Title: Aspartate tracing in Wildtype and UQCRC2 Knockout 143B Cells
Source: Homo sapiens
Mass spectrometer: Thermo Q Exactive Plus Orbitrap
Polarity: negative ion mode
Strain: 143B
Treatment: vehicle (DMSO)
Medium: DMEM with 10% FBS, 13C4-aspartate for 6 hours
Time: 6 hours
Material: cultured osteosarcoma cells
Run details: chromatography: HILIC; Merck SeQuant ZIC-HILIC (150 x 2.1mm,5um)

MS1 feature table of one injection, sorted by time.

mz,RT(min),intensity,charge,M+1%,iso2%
214.189,0.74,3.4e4,-,-,-
162.957,0.74,3.4e4,-,-,-
149.008,0.74,2.7e4,-,-,-
91.039,0.74,2.7e4,-,-,-
129.037,0.74,2.5e4,-,-,-
82.953,0.76,1.7e5,-,-,-
157.116,0.76,9.0e4,-,-,-
165.091,0.76,3.4e4,-,-,-
154.941,0.79,2.8e4,-,-,-
105.054,0.79,2.3e4,-,-,-
198.113,0.81,3.2e4,-,-,-
197.081,0.81,2.7e4,-,-,-
178.902,0.81,2.5e4,-,-,-
180.991,0.84,2.8e4,-,-,-
255.100,0.84,2.6e4,-,-,-
130.058,0.84,2.5e4,-,-,-
146.023,0.86,1.7e5,-,-,-
82.953,0.86,1.4e5,-,-,-
157.115,0.86,9.4e4,-,-,-
209.948,0.86,4.2e4,-,-,-
93.030,0.86,4.2e4,-,-,-
105.018,0.86,3.7e4,-,-,-
144.073,0.86,3.6e4,-,-,-
113.034,0.86,3.0e4,-,-,-
138.055,0.86,2.6e4,-,-,-
139.039,0.86,2.5e4,-,-,-
201.076,0.86,2.4e4,-,-,-
150.055,0.89,3.1e4,-,-,-
157.058,0.89,2.4e4,-,-,-
93.037,0.91,3.4e4,-,-,-
99.019,0.91,2.9e4,-,-,-
81.044,0.91,2.9e4,-,-,-
219.983,0.91,2.9e4,-,-,-
207.138,0.91,2.8e4,-,-,-
183.065,0.91,2.8e4,-,-,-
127.075,0.93,1.4e5,-,-,-
154.050,0.93,2.7e4,-,-,-
201.149,0.93,2.5e4,-,-,-
97.064,0.96,3.0e4,-,-,-
187.107,0.96,2.8e4,-,-,-
157.186,0.96,2.5e4,-,-,-
108.020,0.98,6.7e4,-,-,-
112.998,0.98,2.3e4,-,-,-
114.935,1.01,6.8e4,-,-,-
158.128,1.01,3.7e4,-,-,-
105.033,1.01,3.6e4,-,-,-
157.131,1.01,3.5e4,-,-,-
120.044,1.01,2.6e4,-,-,-
186.084,1.01,2.3e4,-,-,-
125.899,1.03,3.8e4,-,-,-
144.065,1.03,3.0e4,-,-,-
410.161,1.03,2.3e4,-,-,-
157.129,1.06,1.1e5,-,-,-
149.096,1.06,2.4e4,-,-,-
146.023,1.08,1.6e5,-,-,-
115.002,1.08,3.0e4,-,-,-
149.008,1.08,2.6e4,-,-,-
157.058,1.08,2.5e4,-,-,-
152.107,1.08,2.5e4,-,-,-
184.097,1.10,3.1e4,-,-,-
113.096,1.10,3.0e4,-,-,-
107.035,1.13,1.5e5,-,-,-
157.115,1.13,9.3e4,-,-,-
91.029,1.13,5.1e4,-,-,-
93.030,1.13,4.2e4,-,-,-
148.050,1.13,3.7e4,-,-,-
124.050,1.13,3.4e4,-,-,-
150.066,1.13,3.0e4,-,-,-
159.893,1.13,2.8e4,-,-,-
90.932,1.13,2.8e4,-,-,-
169.833,1.13,2.7e4,-,-,-
139.112,1.13,2.6e4,-,-,-
178.902,1.13,2.6e4,-,-,-
167.836,1.13,2.6e4,-,-,-
198.953,1.15,3.7e4,-,-,-
132.867,1.15,3.5e4,-,-,-
170.089,1.15,3.2e4,-,-,-
133.086,1.15,2.8e4,-,-,-
355.097,1.15,2.8e4,-,-,-
108.020,1.18,4.5e4,-,-,-
198.113,1.18,2.9e4,-,-,-
134.046,1.20,3.3e4,-,-,-
129.037,1.20,3.0e4,-,-,-
125.899,1.23,4.2e4,-,-,-
109.941,1.23,2.4e4,-,-,-
84.989,1.25,3.5e4,-,-,-
127.896,1.25,2.6e4,-,-,-
152.034,1.25,2.5e4,-,-,-
137.034,1.27,3.2e4,-,-,-
157.136,1.27,2.5e4,-,-,-
82.040,1.27,2.4e4,-,-,-
150.066,1.30,4.2e4,-,-,-
92.024,1.30,4.2e4,-,-,-
130.040,1.30,3.5e4,-,-,-
99.019,1.30,3.2e4,-,-,-
118.040,1.30,2.6e4,-,-,-
127.075,1.32,1.5e5,-,-,-
116.933,1.32,4.3e4,-,-,-
157.115,1.35,8.6e4,-,-,-
121.065,1.35,2.5e4,-,-,-
219.983,1.35,2.4e4,-,-,-
118.050,1.37,2.8e4,-,-,-
128.070,1.37,2.7e4,-,-,-
163.075,1.37,2.7e4,-,-,-
865.503,1.40,1.5e5,1,47,-
819.518,1.40,1.3e5,1,43,-
465.304,1.40,1.2e5,1,27,-
867.515,1.40,7.3e4,-,-,-
911.565,1.40,5.9e4,-,-,-
707.524,1.40,5.8e4,-,-,-
909.551,1.40,5.4e4,-,-,-
404.761,1.40,4.1e4,2,78,-
98.396,1.40,4.0e4,-,-,-
721.504,1.40,3.8e4,-,-,-
157.186,1.40,2.4e4,-,-,-
661.439,1.40,1.5e5,1,52,12
392.761,1.40,8.1e4,2,34,-
416.760,1.40,5.1e4,2,70,-
339.326,1.40,3.5e4,1,14,-
861.550,1.42,1.9e5,1,48,-
834.529,1.42,1.9e5,-,-,-
760.513,1.42,1.8e5,1,50,51
786.530,1.42,1.5e5,1,49,-
833.519,1.42,9.9e4,-,-,-
838.561,1.42,9.1e4,1,48,-
379.753,1.42,8.5e4,2,63,-
393.768,1.42,8.3e4,2,46,-
810.532,1.42,7.6e4,-,-,-
773.534,1.42,6.6e4,-,-,-
772.528,1.42,4.7e4,-,-,-
418.776,1.42,4.1e4,2,45,-
808.513,1.42,4.1e4,-,-,-
758.499,1.42,3.2e4,-,-,-
534.262,1.42,3.0e4,-,-,-
208.097,1.42,2.7e4,-,-,-
534.489,1.42,1.9e5,1,42,-
508.473,1.42,7.5e4,-,-,-
417.768,1.42,7.3e4,2,51,-
489.277,1.42,7.2e4,1,34,-
547.283,1.42,3.2e4,-,-,-
381.246,1.42,2.3e4,-,-,-
788.548,1.44,1.5e5,1,49,88
83.024,1.44,1.4e5,-,-,-
738.510,1.44,1.1e5,1,50,-
365.342,1.44,7.5e4,1,27,-
775.549,1.44,7.3e4,-,-,-
916.571,1.44,5.7e4,-,-,-
812.546,1.44,4.8e4,-,-,-
720.497,1.44,4.0e4,-,-,-
914.554,1.44,3.5e4,-,-,-
871.535,1.44,2.8e4,-,-,-
343.321,1.44,2.8e4,-,-,-
535.283,1.44,2.3e4,-,-,-
562.520,1.45,9.2e4,1,36,-
309.222,1.45,5.2e4,-,-,-
367.231,1.45,4.2e4,-,-,-
698.557,1.45,4.0e4,-,-,-
329.248,1.45,3.5e4,-,-,-
572.481,1.45,3.2e4,-,-,-
564.536,1.45,2.8e4,1,33,-
597.485,1.45,2.6e4,-,-,-
381.231,1.45,2.6e4,-,-,-
746.514,1.47,1.8e5,-,-,-
892.571,1.47,1.8e5,1,51,-
840.539,1.47,1.1e5,1,43,-
816.539,1.47,1.0e5,-,-,-
421.226,1.47,7.8e4,1,22,-
353.215,1.47,6.3e4,1,20,-
522.489,1.47,5.2e4,1,31,-
120.055,1.47,4.5e4,-,-,-
688.492,1.47,4.3e4,1,35,-
309.280,1.47,4.3e4,-,-,-
305.248,1.47,3.1e4,-,-,-
331.264,1.47,2.8e4,-,-,-
509.476,1.47,2.7e4,-,-,-
642.582,1.47,2.5e4,1,38,-
227.092,1.47,2.4e4,-,-,-
599.500,1.47,1.0e5,1,36,-
388.252,1.47,6.6e4,1,22,-
538.519,1.47,5.5e4,1,39,-
618.583,1.47,5.4e4,1,46,-
645.602,1.47,4.4e4,-,-,-
285.222,1.47,4.3e4,-,-,-
327.233,1.47,3.9e4,-,-,-
614.455,1.47,2.4e4,-,-,-
894.586,1.49,1.5e5,-,-,-
114.935,1.49,1.1e5,-,-,-
774.543,1.49,1.1e5,-,-,-
125.899,1.49,9.0e4,-,-,-
890.555,1.49,7.0e4,-,-,-
714.508,1.49,6.5e4,1,57,-
303.232,1.49,6.2e4,1,23,-
84.989,1.49,3.7e4,-,-,-
307.194,1.49,3.6e4,-,-,-
381.203,1.49,3.2e4,-,-,-
323.189,1.49,2.4e4,-,-,-
646.614,1.50,7.5e4,1,43,-
695.465,1.50,4.0e4,1,47,-
417.240,1.50,2.9e4,-,-,-
852.576,1.52,1.3e5,1,47,-
826.561,1.52,1.1e5,-,-,-
776.559,1.52,1.1e5,-,-,-
644.599,1.52,8.9e4,-,-,-
832.571,1.52,8.5e4,1,61,-
740.524,1.52,7.0e4,-,-,-
717.528,1.52,6.0e4,-,-,-
728.524,1.52,4.9e4,-,-,-
725.512,1.52,4.9e4,-,-,-
736.530,1.52,4.3e4,-,-,-
555.272,1.52,3.2e4,-,-,-
685.481,1.52,2.3e4,-,-,-
828.576,1.54,1.9e5,-,-,-
806.555,1.54,1.5e5,-,-,-
313.164,1.54,1.4e5,1,22,-
671.466,1.54,1.3e5,1,54,-
645.450,1.54,1.1e5,-,-,-
896.602,1.54,8.9e4,1,55,-
830.591,1.54,8.2e4,-,-,-
895.590,1.54,7.3e4,-,-,-
309.174,1.54,7.1e4,-,-,-
353.200,1.54,5.2e4,-,-,-
817.543,1.54,4.3e4,-,-,-
759.574,1.54,3.7e4,-,-,-
735.530,1.54,3.6e4,-,-,-
156.110,1.54,3.4e4,-,-,-
127.014,1.54,3.0e4,-,-,-
697.481,1.54,6.1e4,1,64,-
410.237,1.54,3.4e4,-,-,-
388.155,1.54,3.0e4,-,-,-
397.226,1.54,3.0e4,-,-,-
404.256,1.54,3.0e4,1,43,-
492.345,1.54,2.6e4,-,-,-
616.471,1.56,1.6e5,1,38,-
854.592,1.56,1.3e5,1,55,-
765.574,1.56,1.0e5,-,-,-
91.176,1.56,7.2e4,-,-,-
827.564,1.56,4.8e4,-,-,-
802.561,1.56,4.5e4,-,-,-
730.539,1.56,4.3e4,-,-,-
116.933,1.56,3.9e4,-,-,-
162.892,1.56,3.4e4,-,-,-
88.003,1.56,3.0e4,-,-,-
88.062,1.56,2.9e4,-,-,-
279.163,1.57,9.8e4,1,13,-
619.434,1.57,3.0e4,-,-,-
299.159,1.57,2.7e4,-,-,-
583.361,1.57,2.5e4,-,-,-
716.524,1.59,1.5e5,-,-,-
419.256,1.59,1.2e5,1,25,-
752.548,1.59,6.6e4,-,-,-
125.899,1.59,5.2e4,-,-,-
100.039,1.59,3.1e4,-,-,-
255.254,1.59,2.3e4,-,-,-
642.486,1.59,4.5e4,-,-,-
646.453,1.59,4.2e4,-,-,-
313.078,1.59,3.6e4,-,-,-
699.497,1.61,1.5e5,1,45,-
804.576,1.61,1.5e5,1,60,-
307.158,1.61,1.2e5,1,20,40
829.580,1.61,1.1e5,-,-,-
157.115,1.61,8.9e4,-,-,-
796.560,1.61,5.2e4,-,-,-
279.127,1.61,5.2e4,-,-,-
299.259,1.61,5.1e4,-,-,-
248.079,1.61,4.9e4,-,-,-
108.020,1.61,4.8e4,-,-,-
323.168,1.61,4.1e4,-,-,-
115.002,1.61,3.6e4,-,-,-
321.174,1.61,2.6e4,-,-,-
389.245,1.61,2.5e4,-,-,-
255.211,1.61,2.3e4,-,-,-
293.142,1.62,3.1e4,-,-,-
363.230,1.62,2.9e4,-,-,-
337.184,1.62,2.7e4,-,-,-
275.169,1.62,2.3e4,-,-,-
778.561,1.64,1.3e5,1,42,-
856.607,1.64,1.0e5,1,45,-
239.059,1.64,9.3e4,-,-,-
807.559,1.64,7.4e4,-,-,-
758.570,1.64,7.2e4,-,-,-
283.137,1.64,4.7e4,-,-,-
873.605,1.64,4.6e4,-,-,-
780.540,1.64,4.5e4,-,-,-
91.288,1.64,3.6e4,-,-,-
126.055,1.64,3.5e4,-,-,-
119.034,1.64,3.4e4,-,-,-
297.047,1.64,3.4e4,-,-,-
165.055,1.64,3.4e4,-,-,-
142.094,1.64,2.5e4,-,-,-
445.272,1.64,8.0e4,-,-,-
437.267,1.64,3.4e4,-,-,-
283.110,1.64,3.3e4,-,-,-
405.277,1.64,3.1e4,-,-,-
657.486,1.64,2.3e4,-,-,-
472.218,1.64,2.3e4,-,-,-
299.149,1.66,6.7e4,-,-,-
325.158,1.66,4.3e4,-,-,-
831.594,1.66,3.8e4,-,-,-
311.222,1.66,3.2e4,-,-,-
94.067,1.66,3.0e4,-,-,-
184.097,1.66,2.8e4,-,-,-
281.120,1.66,2.4e4,-,-,-
295.137,1.67,5.7e4,-,-,-
341.187,1.67,5.0e4,-,-,-
283.147,1.67,4.6e4,1,21,-
618.486,1.67,4.1e4,-,-,-
227.212,1.67,2.8e4,-,-,-
597.304,1.67,2.7e4,1,33,-
524.299,1.68,4.7e4,-,-,-
251.096,1.68,4.6e4,-,-,-
144.065,1.68,3.3e4,-,-,-
267.143,1.68,3.0e4,-,-,-
141.018,1.68,3.0e4,-,-,-
177.091,1.68,3.0e4,-,-,-
414.213,1.68,2.8e4,-,-,-
271.191,1.68,2.5e4,-,-,-
249.153,1.69,6.4e4,-,-,-
647.465,1.69,4.1e4,-,-,-
659.502,1.69,4.0e4,-,-,-
362.145,1.69,3.8e4,-,-,-
313.238,1.69,3.5e4,-,-,-
293.176,1.71,1.7e5,1,24,-
252.073,1.71,1.6e5,1,13,11
744.555,1.71,1.2e5,1,45,-
223.028,1.71,1.0e5,-,-,-
277.144,1.71,9.4e4,1,18,-
225.185,1.71,7.2e4,-,-,-
823.582,1.71,6.6e4,-,-,-
832.606,1.71,6.3e4,-,-,-
522.283,1.71,4.0e4,1,34,-
313.129,1.71,3.7e4,-,-,-
214.188,1.71,3.5e4,-,-,-
93.036,1.71,3.1e4,-,-,-
257.139,1.71,2.6e4,-,-,-
357.149,1.71,2.5e4,-,-,-
268.068,1.71,2.4e4,-,-,-
600.323,1.71,2.9e4,-,-,-
500.278,1.71,2.3e4,-,-,-
241.144,1.73,5.0e4,-,-,-
850.608,1.73,4.2e4,-,-,-
378.167,1.73,4.0e4,1,20,-
255.160,1.73,3.3e4,-,-,-
685.517,1.74,3.3e4,-,-,-
675.486,1.74,2.9e4,-,-,-
686.520,1.74,2.6e4,-,-,-
271.228,1.76,1.3e5,-,-,-
599.320,1.76,8.8e4,-,-,-
834.585,1.76,7.6e4,-,-,-
249.149,1.76,6.2e4,-,-,-
781.579,1.76,5.9e4,-,-,-
582.341,1.76,5.9e4,-,-,-
584.357,1.76,5.8e4,-,-,-
311.150,1.76,5.2e4,-,-,-
285.134,1.76,5.1e4,-,-,-
162.957,1.76,3.9e4,-,-,-
435.251,1.76,3.8e4,-,-,-
353.048,1.76,5.1e4,1,24,-
283.192,1.76,4.7e4,-,-,-
255.124,1.76,3.7e4,-,-,-
480.309,1.76,2.8e4,-,-,-
556.325,1.78,8.7e4,-,-,-
195.138,1.78,6.5e4,-,-,-
243.196,1.78,5.5e4,-,-,-
211.170,1.78,4.2e4,-,-,-
186.157,1.78,3.4e4,-,-,-
250.152,1.78,2.5e4,-,-,-
343.260,1.79,2.3e4,-,-,-
780.576,1.81,1.2e5,-,-,-
849.605,1.81,1.2e5,-,-,-
283.258,1.81,7.9e4,-,-,-
207.138,1.81,6.5e4,-,-,-
874.618,1.81,5.7e4,-,-,-
285.207,1.81,4.4e4,-,-,-
88.003,1.81,3.9e4,-,-,-
871.655,1.81,3.6e4,-,-,-
99.080,1.81,3.3e4,-,-,-
97.064,1.81,3.2e4,-,-,-
239.129,1.81,3.1e4,-,-,-
272.231,1.81,2.9e4,-,-,-
241.072,1.81,2.7e4,-,-,-
253.123,1.81,2.7e4,-,-,-
557.328,1.81,2.7e4,-,-,-
253.144,1.83,1.9e5,1,14,-
209.154,1.83,1.7e5,-,-,-
188.110,1.83,1.4e5,-,-,-
211.133,1.83,1.1e5,-,-,-
236.078,1.83,9.6e4,-,-,-
874.673,1.83,5.8e4,-,-,-
156.065,1.83,4.8e4,-,-,-
833.611,1.83,3.3e4,-,-,-
156.110,1.83,3.3e4,-,-,-
149.096,1.83,3.1e4,-,-,-
329.190,1.83,2.8e4,-,-,-
120.044,1.83,2.5e4,-,-,-
248.973,1.83,3.0e4,-,-,-
132.055,1.85,1.6e5,-,-,-
120.055,1.85,8.1e4,-,-,-
91.029,1.85,6.9e4,-,-,-
72.008,1.85,3.9e4,-,-,-
164.107,1.85,2.7e4,-,-,-
